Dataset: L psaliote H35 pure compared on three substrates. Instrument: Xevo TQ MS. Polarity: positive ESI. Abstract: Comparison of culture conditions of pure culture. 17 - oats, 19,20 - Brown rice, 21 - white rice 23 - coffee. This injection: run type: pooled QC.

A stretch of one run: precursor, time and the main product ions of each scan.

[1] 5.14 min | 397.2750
147.1149:15 253.1967:67 254.1945:19 279.1183:13 283.2415:12 305.2235:21 356.2218:100 357.2202:37 379.2944:27

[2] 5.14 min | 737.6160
116.1071:11 142.1223:1 253.1968:2 283.2649:3 340.3221:15 341.3286:4 422.3976:2 467.1029:1 480.3661:2 498.3772:4 584.1566:2 720.4099:1 722.4432:4 737.6052:100

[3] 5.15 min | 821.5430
236.1493:19 480.3672:33 481.3728:9 498.3789:100 499.3821:30 500.3854:5 690.4211:7 789.4887:5

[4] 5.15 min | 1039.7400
104.1077:8 184.0736:18 502.3297:15 503.3350:4 520.3407:100 521.3429:26 522.3471:4

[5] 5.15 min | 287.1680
86.0961:17 104.1109:28 124.9967:15 137.1053:17 184.0727:100 203.1165:15 224.1038:23 237.9882:35 240.0984:57 241.1010:14 244.0659:13 245.0266:13 252.9557:17 268.2989:25

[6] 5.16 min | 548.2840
104.1078:20 184.0746:43 276.1528:13 291.1692:16 429.3111:14 457.3045:100 458.3077:25 502.3297:38 516.2742:17 520.3387:48 531.3406:31 532.3463:14 533.2999:21 534.2874:15

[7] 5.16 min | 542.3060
104.1071:16 293.1830:27 483.2488:100 484.2513:24 485.2520:4 512.3007:3

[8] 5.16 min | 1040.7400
184.0735:23 502.3300:15 513.2802:12 520.3391:100 521.3432:38 538.1741:10 688.3464:11 689.3470:31 912.4625:29 913.4649:15 1022.5085:10 1024.5168:41 1025.5095:48 1026.5043:13

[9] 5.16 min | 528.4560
291.1680:34 387.2126:90 388.2165:23 401.2325:36 419.2025:13 457.3028:100 469.2854:14 486.2829:17 502.3209:16 510.3705:13 512.2649:28 512.3083:14 513.2866:16 513.3301:15

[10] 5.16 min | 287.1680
117.0666:33 181.1347:41 184.0750:100 207.0836:32 216.1273:29 220.1377:28 240.0992:35 244.0506:49 249.0471:46 268.2971:34 268.9796:38 271.2088:29 273.1607:28

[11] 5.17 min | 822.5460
236.1493:25 480.3684:35 481.3716:11 498.3795:100 499.3822:34 500.3842:6 690.4210:6 707.4473:13 708.4501:6 709.4595:4

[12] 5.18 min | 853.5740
236.1392:5 236.1510:11 480.3688:31 481.3591:4 481.3779:5 498.3796:100 499.3818:29 708.4306:36 709.4336:16 722.4479:6 739.4763:10 821.5151:28 822.5173:11 823.5191:4

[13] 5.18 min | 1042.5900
429.1303:22 513.2742:28 538.1750:29 633.2058:28 643.3278:22 689.3464:95 690.3519:30 691.3445:35 895.4366:26 912.4635:59 913.4672:25 1024.5139:77 1025.5029:100 1026.5104:58

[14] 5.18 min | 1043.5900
411.1158:20 429.1316:21 513.2817:33 538.1794:20 633.2146:23 689.3454:82 690.3548:22 691.3443:55 912.4717:43 913.4548:20 1024.5159:80 1025.5068:100 1026.5037:62 1027.5148:33

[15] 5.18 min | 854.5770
236.1485:30 480.3668:36 481.3752:12 498.3793:100 499.3806:33 708.4293:25 709.4346:14 722.4474:10 723.4467:6 739.4753:18 740.4798:6 821.5134:19 822.5209:13 825.3220:10

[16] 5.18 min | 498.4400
156.1382:30 174.0549:20 236.1485:88 237.1500:13 371.1591:8 479.2910:8 479.3543:15 480.3015:7 480.3687:100 481.3711:37 482.3499:17 482.3800:8 483.2951:6 483.3807:7

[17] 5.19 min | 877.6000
86.0602:37 243.1476:48 355.1802:34 385.1786:55 385.1982:100 387.1851:38 393.3108:63 505.2029:36 617.4264:32 747.4946:52 748.5049:32 846.5023:39 860.5574:59 861.4542:36

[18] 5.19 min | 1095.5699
629.2432:6 629.2687:4 741.3013:5 947.4024:4 965.4310:14 966.4297:9 1077.4834:100 1078.4863:63 1079.4849:17

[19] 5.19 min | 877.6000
276.1587:44 385.1874:77 385.2056:100 387.1863:43 474.2372:82 549.1760:57 549.2014:55 617.4057:43 628.2203:49 748.4920:50 780.4538:55 845.3929:51 859.5073:50 859.5656:97

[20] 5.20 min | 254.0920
169.0765:9 193.0762:8 194.9659:4 211.0869:100 212.0902:16 220.0999:16 235.1230:12

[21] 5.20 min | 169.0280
167.0671:100

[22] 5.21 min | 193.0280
113.9638:15 138.0665:100 139.0609:10 151.0534:40 166.0720:11 167.0623:25 178.0778:11 179.0831:10

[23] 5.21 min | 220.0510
136.9879:23 141.0093:15 167.0600:100 201.0540:18 205.1005:26 206.0854:36 207.0287:24 207.0402:21 208.0873:22 218.0820:18

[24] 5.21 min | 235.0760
167.0606:10 168.0652:8 192.9819:7 193.0735:18 193.0983:8 195.0574:11 195.0866:31 195.9320:13 206.0845:23 220.0989:100 221.0978:18 223.0848:35 233.1037:8 235.0763:11

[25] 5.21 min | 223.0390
97.9693:35 141.9622:16 167.0607:83 168.0660:15 183.1145:17 185.0706:33 192.9810:10 194.1009:10 195.1162:11 197.0807:10 206.0840:14 207.0338:100 207.1125:15 208.0338:32

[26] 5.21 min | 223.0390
97.9701:38 99.9675:9 141.9565:21 141.9683:9 167.0597:40 181.1015:9 185.0685:14 195.0909:14 195.1132:13 207.0317:100 207.0910:15 208.0330:12 209.0119:15 209.0310:9

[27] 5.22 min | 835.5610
236.1495:15 480.3685:29 481.3703:9 498.3792:100 499.3820:27 500.3842:4 690.4222:14 691.4232:7 803.5054:12 804.5070:6

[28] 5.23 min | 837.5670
236.1492:37 237.1518:9 480.3694:33 481.3711:32 482.3752:7 498.3789:96 499.3812:100 500.3844:20 690.4206:11 691.4230:30 692.4410:6 804.5070:23 805.5127:11 835.5304:9

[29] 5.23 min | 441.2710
227.1425:15 235.1805:23 245.1208:17 263.1762:38 281.1511:19 297.1883:10 315.1949:25 405.2778:42 406.2846:14 408.3199:10 417.3119:100 423.2910:69 424.2929:21 426.3384:40

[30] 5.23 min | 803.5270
236.1497:28 449.1923:5 480.3674:52 481.3717:5 498.3776:100 499.3821:25 515.0880:4 673.4583:6 690.4225:70 691.3997:7 691.4261:23 692.4279:11 742.4203:4 760.3935:6

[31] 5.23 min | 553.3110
276.1580:26 343.1982:52 356.2218:56 396.2527:33 397.2560:25 437.3140:46 439.2592:100 440.2332:39 440.2626:46 481.3043:74 518.2886:50 535.3184:69 536.3069:84 537.3044:31

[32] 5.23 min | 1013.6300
509.2383:14 604.2595:18 660.3994:15 865.5178:29 866.4881:22 884.5197:30 901.5206:38 983.5775:14 984.5674:24 995.5285:13 995.5691:35 996.5521:100 997.5666:19 998.5610:19

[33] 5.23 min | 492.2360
86.0971:7 125.0012:7 184.0730:100 386.2661:7 399.7084:7 402.2630:28 407.2634:9 410.1329:10 428.2501:10 448.2634:8 450.2887:7 473.3013:7 474.9980:13 476.2453:7

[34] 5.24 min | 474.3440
144.1105:7 236.1474:34 237.1520:13 355.2627:8 358.1654:10 419.2535:7 444.2670:8 455.2708:8 455.3553:100 456.2971:8 456.3512:22 457.2964:15 459.1463:8 459.3284:8

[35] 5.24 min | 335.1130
161.1003:50 251.1161:41 253.0880:58 276.9682:70 292.1069:41 307.0887:51 318.0967:48 318.6974:100 319.0889:49

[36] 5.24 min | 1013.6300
457.2209:57 463.2874:53 557.2177:100 565.1083:54 623.1700:54 883.5149:76 884.5181:51 964.4287:48 983.5596:48 994.5264:85 996.5287:76 996.5710:85 997.5243:55 997.5733:100

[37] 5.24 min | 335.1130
251.1247:24 276.9672:70 279.0926:22 279.1204:36 294.9782:24 296.1151:46 307.0944:29 318.1120:31 318.6946:100 321.1367:32

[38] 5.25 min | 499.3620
144.1026:7 236.1544:92 236.2848:6 237.1534:21 480.3752:100 480.5638:5 480.6639:3 481.3748:60 482.3759:12

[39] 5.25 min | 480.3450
144.1026:100 145.1055:7 162.1126:11 200.1285:15 393.2996:20 394.3030:6 436.3792:33 437.3824:10

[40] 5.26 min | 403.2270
272.1035:12 288.1883:35 289.1921:24 319.0199:19 319.2137:12 322.1387:12 329.2297:22 330.2376:13 360.1788:14 363.1669:14 371.2350:100 372.2306:20 377.1888:11 385.1262:13

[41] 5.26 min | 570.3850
144.1071:40 331.0884:44 376.0937:44 380.1049:49 461.1737:50 462.1932:47 477.2303:41 485.1922:49 493.1375:51 550.2443:78 552.3022:100 553.3134:44 554.2709:45 555.3646:47

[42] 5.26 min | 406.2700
197.1324:39 215.1148:44 236.0515:57 279.1300:34 291.2144:38 306.2154:35 307.2258:37 325.0534:47 336.1335:56 349.0927:38 365.1442:43 375.3038:46 390.3345:100 391.3178:55

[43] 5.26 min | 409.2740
270.0845:49 278.2340:36 278.2594:33 293.1511:45 324.2587:35 330.3276:33 364.3252:100 366.3409:39 370.1714:39 371.1922:39 390.3350:72 392.1153:37 392.3393:39 394.1743:32

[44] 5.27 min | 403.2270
116.0728:52 226.1318:54 237.1438:56 263.1736:61 277.1673:58 321.1793:61 334.1129:63 361.3006:72 363.1399:60 365.1461:57 371.2303:100 373.8503:81 385.1323:83 387.1782:52

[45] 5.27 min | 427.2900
156.1008:58 202.1048:55 278.2469:36 296.2466:33 296.2633:62 311.2910:52 324.2614:34 326.2675:100 342.2518:41 342.2700:47 368.3547:86 369.3434:30 408.3383:30 410.3250:36

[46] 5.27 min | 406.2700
200.1253:29 215.0512:28 232.8849:27 298.3537:39 333.0987:35 362.3365:24 367.1343:24 375.3032:33 376.3206:29 378.3403:32 390.3380:100 391.3448:28 392.2966:25 406.2744:82

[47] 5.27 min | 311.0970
214.0432:82 229.0314:64 230.9825:79 231.0218:63 233.0258:100 236.1041:65 237.1032:68 240.0771:80 264.1224:85 268.0471:64 272.1664:64 285.0636:63 285.1159:81 286.0658:81

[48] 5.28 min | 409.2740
135.1162:43 170.1253:48 175.0779:39 305.2181:35 327.1480:70 344.3302:36 362.3486:44 364.3182:82 366.1759:84 367.2173:67 368.1195:38 378.3420:42 390.3264:38 390.3412:100

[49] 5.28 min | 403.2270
295.1551:67 345.2227:57 348.1367:62 361.1778:79 363.1004:79 363.1956:61 364.1542:96 365.1639:87 365.1950:58 366.1551:88 375.3068:90 384.1093:57 387.2549:59 388.2779:100

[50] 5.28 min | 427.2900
202.1067:60 247.1804:36 296.2528:21 311.2928:50 326.2686:59 326.7719:38 342.2674:35 343.1353:19 368.3484:100 385.1694:25 385.1893:67 386.1906:39 387.1848:34 427.2964:68

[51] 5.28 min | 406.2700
170.1204:10 200.1290:22 325.1455:38 327.1419:15 344.3306:10 362.3409:37 363.3472:8 366.1422:12 366.1675:11 367.2141:16 368.1063:25 378.3344:44 390.3344:100 391.3399:27

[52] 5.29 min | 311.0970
145.0171:16 215.1092:19 229.0357:43 229.0452:17 231.0347:19 236.1102:19 251.1414:22 268.9794:22 269.1265:16 271.0913:18 273.0595:16 283.1676:15 293.1261:18 311.0924:100

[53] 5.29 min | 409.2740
154.1228:8 170.1182:11 200.1273:23 327.1431:17 334.3493:9 344.3318:11 362.3399:46 363.3461:21 368.1040:13 378.3356:44 379.3351:10 390.3360:100 391.3397:36 409.2737:13

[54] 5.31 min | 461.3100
177.1025:5 245.1653:7 247.1803:100 248.1829:15 383.3051:3 411.2997:8 429.3108:31 430.3138:10 443.3261:51 444.3292:15

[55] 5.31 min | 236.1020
138.0685:12 162.9957:13 181.0974:16 193.1004:16 193.9294:15 195.0864:79 195.1093:11 195.1220:11 195.9314:18 197.9309:15 207.0125:11 219.1200:11 221.1295:9 236.1058:100

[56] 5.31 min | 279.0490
95.0886:9 171.0868:8 201.0458:100 223.1148:14 265.0942:9

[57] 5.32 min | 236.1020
114.9402:9 165.0697:8 179.0853:6 179.1060:9 179.1520:6 181.0988:9 193.9359:7 194.9976:6 195.0886:100 195.1143:17 195.9312:17 207.1136:6 218.1041:8 220.1240:6

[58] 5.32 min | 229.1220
91.0528:32 148.9108:30 148.9872:58 187.0604:35 187.0756:39 188.0639:100 190.0202:44 200.1137:91 201.0433:31 203.0818:32 211.1451:31 213.1233:37 217.1039:60 218.1025:45

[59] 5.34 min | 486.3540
144.1030:3 236.1495:89 237.1525:9 468.3687:100 469.3714:33 470.3748:6

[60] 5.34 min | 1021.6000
184.0771:63 381.1087:26 411.1201:37 429.1275:45 431.1218:22 443.2167:22 523.1751:25 524.3725:23 637.3349:23 667.3482:100 668.3537:41 669.3319:58 1003.5238:28 1019.5380:96

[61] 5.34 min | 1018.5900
184.0745:100 417.3025:16 433.2956:49 496.3416:50 520.3612:93 521.3619:30 522.3565:66 523.3580:24 633.2171:16 665.3389:23 888.4692:27 1000.5188:46 1001.5132:55 1002.5153:20

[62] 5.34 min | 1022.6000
184.0714:56 381.1177:22 420.1885:27 431.1213:23 480.2137:21 498.3775:65 523.3580:44 526.3768:34 636.3300:23 639.6270:30 667.3469:100 668.3480:60 669.3351:32 1020.5286:22

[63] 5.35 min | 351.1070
104.1024:45 222.0902:55 252.8751:61 254.8694:100 256.0201:50 275.1138:50 294.1837:42 310.9583:41 311.0192:68 332.1548:52 333.1692:61 334.2591:42 345.9016:42 351.1104:74

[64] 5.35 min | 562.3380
184.0737:100 185.0755:8 263.0525:9 337.2702:9 387.1863:9 392.0974:7 473.2094:8 474.1905:15 475.1869:10 517.3026:9 522.2791:10 543.3040:6 544.2526:6 545.3738:8

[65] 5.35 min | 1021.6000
124.9977:6 184.0747:100 185.0770:14 498.3778:15 499.3828:6 504.3492:7 505.3424:8 522.3608:27 523.3528:28 524.3671:4 526.3875:7 636.2107:5 667.3514:9 1019.5308:20

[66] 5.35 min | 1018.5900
184.0739:100 433.2899:7 496.3393:28 497.3563:9 504.3476:9 520.3621:27 521.3644:12 522.3546:72 523.3597:13 888.4755:7 1000.5123:11 1001.4912:10 1001.5261:11 1002.4989:9

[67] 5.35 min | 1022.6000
184.0706:100 184.0852:21 185.0752:37 293.2181:21 339.2828:27 463.0397:20 498.3823:79 499.3847:23 522.3571:33 523.3606:30 526.3763:94 698.1825:20 1003.5495:21 1020.5377:25

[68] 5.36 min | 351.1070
241.0618:37 251.1526:34 254.8724:44 258.1710:47 277.2150:33 298.0755:45 309.0929:100 309.1116:42 310.1056:40 311.0303:37 311.1991:32 312.9476:36 313.0867:35 335.1251:43

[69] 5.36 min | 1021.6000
184.0736:100 498.3822:32 499.3782:13 520.2344:8 520.3590:18 522.3585:36 523.2948:8 523.3580:48 526.3698:16 667.3424:17 790.3613:10 1002.5168:11 1003.5076:8 1019.5344:37

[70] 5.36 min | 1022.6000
184.0763:100 371.1508:40 377.3250:28 480.3748:23 493.3083:27 498.3809:53 523.3080:29 523.3559:46 524.3117:30 526.3659:40 534.1406:25 568.1224:38 583.2015:34 667.3365:26

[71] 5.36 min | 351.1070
162.0811:30 185.0132:44 254.8672:32 266.0488:25 296.0901:50 297.1054:30 298.0960:30 309.1012:100 310.0988:57 311.0946:47 311.1148:26 322.1665:28 323.1124:26 338.3483:25

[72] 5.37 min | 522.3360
86.0965:6 125.0008:5 184.0738:100 185.0764:6

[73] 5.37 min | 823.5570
236.1497:15 482.3839:21 483.3898:9 500.3961:100 501.3981:23 625.4550:14 692.4236:8 709.4637:44 710.4661:19 711.4744:10 780.5274:10 781.5327:7 804.5066:9 805.5098:6

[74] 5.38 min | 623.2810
230.1196:1 346.1937:2 350.1879:2 426.2176:2 580.2515:2 582.2698:2 585.2548:2 604.3128:2 604.4373:2 605.4323:2 606.3890:2 607.2339:1 608.4313:2 623.2879:100

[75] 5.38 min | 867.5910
236.1478:23 480.3676:35 481.3592:6 481.3777:7 498.3790:100 499.3846:25 541.3904:6 722.4524:31 723.4548:18 752.4766:5

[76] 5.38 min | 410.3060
211.1500:17 254.1902:100 255.1890:14 283.1725:15 335.2759:19 369.2079:16 369.2550:17 378.3159:86 379.3230:27 379.3427:48 391.3392:59 392.2979:17 392.3377:13 393.3146:14

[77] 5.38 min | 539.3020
151.1133:17 226.1435:38 243.0495:18 244.1592:22 278.9969:55 280.9999:18 493.2976:20 497.2420:49 497.2855:100 498.2924:21 500.2508:18 520.3057:34 521.3002:29 523.3248:20

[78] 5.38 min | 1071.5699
281.1472:4 587.2333:3 605.2501:5 683.3091:3 717.2974:5 911.4549:4 923.4164:5 941.3986:4 941.4269:11 941.4547:3 1053.4824:100 1054.4847:59 1055.5007:20 1056.5011:3

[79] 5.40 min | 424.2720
126.0923:24 152.0723:25 170.0807:35 348.2912:28 362.3091:31 378.2999:100 378.3359:30 379.3010:28 393.3554:29 405.2822:41 405.3575:66 407.2959:63 408.3426:24 409.2783:43

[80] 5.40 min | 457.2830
194.0988:20 275.1744:17 277.1577:25 291.1709:62 366.3058:26 427.2980:45 428.3374:20 429.3119:94 430.3143:33 438.3066:16 439.3030:19 440.2893:17 441.3122:100 442.3137:29

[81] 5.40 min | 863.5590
278.1597:11 368.3524:5 540.3893:100 541.3931:31 542.3945:5 690.4151:4 732.4225:5 732.4504:5 749.4575:56 750.4601:27 751.4631:8 820.5014:8 820.5366:6 821.5213:8

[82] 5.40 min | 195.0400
74.9378:5 110.0720:10 112.9881:4 113.9643:9 115.9649:7 138.0666:100 139.0673:13 165.0717:7 167.0883:4 169.1007:4 179.0833:15 180.0598:7 180.0920:5 181.0969:5

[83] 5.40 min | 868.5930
236.1487:18 351.1493:3 480.3700:32 481.3802:4 498.3794:100 499.3835:22 541.3970:3 573.2606:5 574.2759:4 576.2880:3 722.4487:13 723.4449:6 724.4687:3 835.5460:5

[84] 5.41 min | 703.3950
332.1478:1 348.1425:1 349.1469:2 350.1531:2 351.1567:1 352.1699:1 381.1794:1 541.3320:1 642.3885:2 644.3790:3 646.3994:1 672.3972:2 685.3529:1 703.3886:100

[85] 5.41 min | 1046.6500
365.1066:44 381.1054:51 411.1140:59 421.0664:44 427.1003:38 429.1254:75 498.3774:45 617.3137:100 680.3819:56 690.3564:41 693.3608:75 694.3700:71 735.6213:40 1044.5464:94

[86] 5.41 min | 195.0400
72.9379:7 110.0730:13 112.9901:6 113.9642:10 115.9681:6 138.0671:100 139.0662:9 140.0491:4 167.0869:4 169.1016:5 179.0829:9 180.0622:5 180.0910:4 181.1046:4

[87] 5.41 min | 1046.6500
221.1153:15 352.0697:15 381.1084:33 411.1189:28 413.1312:36 429.1251:41 523.1760:14 636.2230:21 680.3978:15 693.3608:100 694.3699:50 803.4324:19 1027.5393:32 1044.5579:37

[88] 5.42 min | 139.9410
59.9265:8 84.0687:20 98.9602:100 99.0100:21 100.9524:11 100.9595:31 110.0780:14 115.0545:78 116.9716:10 117.9790:9 118.9665:15 119.9670:9 127.0492:12 128.0611:18

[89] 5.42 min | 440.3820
283.2640:27 284.2668:5 300.2902:12 340.3220:100 341.3239:22 392.3531:12 393.3564:4 404.3524:7 422.3647:13 423.3673:4

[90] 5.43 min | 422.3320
165.0923:10 184.1326:8 217.1230:28 218.1262:5 231.1376:5 257.1535:4 344.3326:9 362.3414:13 363.3452:4 392.3532:65 393.3571:18 404.3532:100 405.3561:29 406.3607:5

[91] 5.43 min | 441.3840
283.2645:31 284.2677:5 300.2905:14 340.3218:100 341.3249:24 342.3298:3 384.3469:3 392.3525:15 393.3556:7 404.3534:9 405.3565:4 422.3631:16 423.3653:8 425.2862:4
